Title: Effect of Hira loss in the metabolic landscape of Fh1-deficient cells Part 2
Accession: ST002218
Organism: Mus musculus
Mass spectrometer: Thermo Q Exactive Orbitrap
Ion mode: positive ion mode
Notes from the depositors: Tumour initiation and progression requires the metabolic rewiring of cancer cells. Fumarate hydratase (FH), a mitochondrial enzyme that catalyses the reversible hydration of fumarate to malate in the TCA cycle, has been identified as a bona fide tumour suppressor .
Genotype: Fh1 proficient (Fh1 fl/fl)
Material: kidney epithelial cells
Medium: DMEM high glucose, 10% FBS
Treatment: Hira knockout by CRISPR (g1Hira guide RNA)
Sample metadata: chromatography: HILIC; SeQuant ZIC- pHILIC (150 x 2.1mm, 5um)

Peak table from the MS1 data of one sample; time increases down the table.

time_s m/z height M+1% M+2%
74 84.732 3.8e5 - -
74 822.597 3.7e5 - -
74 90.066 3.6e5 - -
74 79.840 2.8e5 - -
74 86.950 2.4e5 - -
74 71.084 2.0e5 - -
75 840.645 1.1e6 56 -
75 81.504 9.6e5 - -
75 778.538 9.6e5 56 -
75 87.511 8.3e5 - -
75 84.395 7.6e5 - -
75 546.400 7.3e5 - -
75 692.522 6.9e5 - -
75 714.543 6.9e5 - -
75 527.661 6.2e5 - -
75 688.527 6.1e5 - -
75 698.512 6.0e5 - -
75 691.435 5.7e5 - -
75 664.527 5.6e5 - -
75 824.614 5.6e5 - -
75 87.509 5.4e5 - -
75 167.034 5.3e5 - -
75 725.483 5.3e5 - -
75 743.498 5.3e5 - -
75 781.041 5.2e5 - -
75 826.667 4.3e5 - -
75 87.174 4.3e5 - -
75 84.061 4.0e5 - -
75 84.730 3.2e5 - -
75 83.067 2.7e5 - -
75 729.591 2.4e5 - -
75 78.502 2.4e5 - -
75 83.066 2.3e5 - -
75 84.060 2.3e5 - -
76 689.558 1.1e6 - -
76 676.492 9.4e5 - -
76 587.387 7.7e5 - -
76 717.439 6.3e5 - -
76 650.439 6.0e5 - -
76 777.507 5.9e5 - -
76 713.448 5.8e5 - -
76 81.169 5.7e5 - -
76 121.028 5.0e5 - -
76 78.280 5.0e5 - -
76 673.460 4.4e5 - -
76 82.954 3.9e5 - -
76 78.504 3.8e5 - -
76 81.618 3.1e5 - -
78 502.316 1.1e6 42 -
78 414.321 8.1e5 - -
78 502.374 7.3e5 - -
78 698.463 7.3e5 - -
78 394.353 7.1e5 - -
78 688.491 6.1e5 - -
78 542.670 4.4e5 - -
78 78.174 4.3e5 - -
78 752.521 3.6e5 - -
78 538.520 3.4e5 - -
79 458.348 9.5e5 - -
79 760.461 8.7e5 - -
79 667.944 5.3e5 - -
79 394.317 4.7e5 - -
80 585.360 1.0e6 - -
80 98.984 9.9e5 - -
80 406.353 9.2e5 - -
80 739.451 5.8e5 - -
80 350.327 5.1e5 - -
80 361.270 5.0e5 - -
80 363.311 4.9e5 - -
80 413.324 4.7e5 - -
80 706.587 4.6e5 - -
80 438.379 3.6e5 - -
80 482.405 3.5e5 - -
80 740.464 3.0e5 - -
82 246.152 9.1e5 - -
82 443.272 7.7e5 72 -
82 465.286 6.6e5 - -
82 205.086 6.0e5 - -
82 267.172 5.9e5 - -
82 227.201 5.9e5 - -
82 419.373 5.2e5 - -
82 557.012 3.7e5 - -
82 370.295 3.3e5 - -
83 436.400 1.2e6 29 -
83 293.196 1.1e6 - -
83 824.484 9.9e5 - -
83 323.185 9.2e5 - -
83 359.164 8.8e5 - -
83 820.645 8.6e5 - -
83 417.357 8.6e5 - -
83 452.278 8.0e5 - -
83 395.243 7.9e5 - -
83 250.165 7.0e5 - -
83 380.337 6.7e5 - -
83 868.511 6.2e5 - -
83 760.962 6.0e5 - -
83 782.473 5.2e5 - -
83 345.185 5.0e5 - -
83 569.334 4.8e5 - -
83 277.180 4.7e5 - -
83 343.169 4.6e5 - -
83 485.290 4.1e5 - -
83 113.060 4.1e5 - -
83 311.186 3.6e5 - -
83 350.290 3.6e5 - -
83 328.212 3.0e5 - -
84 377.233 1.3e6 44 -
84 273.185 1.0e6 - -
84 235.190 8.9e5 - -
84 652.411 8.5e5 - -
84 288.253 7.1e5 - -
84 310.222 7.0e5 - -
84 435.387 6.9e5 - -
84 544.340 5.3e5 - -
84 503.294 5.0e5 - -
84 487.299 5.0e5 - -
84 277.128 4.8e5 - -
84 546.356 4.7e5 - -
84 272.186 4.1e5 - -
84 500.322 3.9e5 - -
84 568.340 3.4e5 - -
84 424.363 3.0e5 - -
85 474.292 1.3e6 46 -
85 431.095 1.1e6 - -
85 252.181 1.0e6 - -
85 326.254 1.0e6 - -
85 219.174 7.5e5 - -
85 355.220 5.8e5 - -
85 696.437 5.2e5 - -
85 430.265 4.5e5 - -
85 249.206 3.9e5 - -
85 466.329 3.6e5 - -
85 183.138 3.6e5 - -
85 195.138 2.8e5 - -
87 329.153 9.8e5 - -
87 259.169 9.4e5 - -
87 359.149 7.2e5 - -
87 105.034 6.7e5 - -
87 249.170 5.9e5 - -
87 249.185 5.5e5 - -
87 255.159 5.4e5 - -
87 209.154 5.3e5 - -
87 231.159 5.0e5 - -
87 225.148 4.4e5 - -
87 419.240 3.9e5 - -
87 481.281 3.2e5 - -
87 221.096 3.1e5 - -
87 365.207 2.4e5 - -
88 482.360 9.2e5 28 -
88 118.065 7.1e5 - -
88 131.107 5.2e5 - -
88 438.298 4.6e5 - -
88 211.133 4.3e5 - -
88 185.117 3.9e5 - -
88 480.309 3.5e5 - -
88 276.196 2.7e5 - -
89 149.060 7.7e5 - -
89 468.308 7.6e5 - -
89 153.091 6.6e5 - -
89 115.075 6.2e5 - -
89 482.324 5.4e5 - -
89 480.345 4.6e5 - -
89 158.154 4.2e5 - -
89 244.191 3.7e5 - -
90 145.134 1.1e6 - -
90 315.174 9.6e5 - -
90 237.170 7.3e5 - -
90 217.107 6.1e5 - -
90 208.154 4.5e5 - -
90 311.179 4.4e5 - -
90 199.112 4.2e5 - -
90 171.102 4.0e5 - -
90 268.212 3.0e5 - -
90 197.117 2.9e5 - -
92 343.295 1.1e6 - -
92 183.102 9.6e5 - -
92 367.196 7.8e5 - -
92 223.154 6.4e5 - -
92 196.154 5.9e5 - -
92 175.133 5.9e5 - -
92 167.107 5.8e5 - -
92 490.286 3.9e5 - -
92 187.097 3.9e5 - -
92 158.118 3.8e5 - -
92 180.102 3.7e5 - -
92 155.107 3.4e5 - -
92 109.101 3.1e5 - -
93 136.112 1.1e6 - -
93 323.170 9.7e5 - -
93 146.118 8.3e5 - -
93 340.196 7.8e5 - -
93 209.138 7.7e5 - -
93 446.260 7.5e5 - -
93 182.139 6.6e5 - -
93 297.154 6.5e5 - -
93 235.118 6.4e5 - -
93 133.086 6.2e5 - -
93 256.131 5.2e5 - -
93 313.176 5.1e5 - -
93 204.105 4.6e5 - -
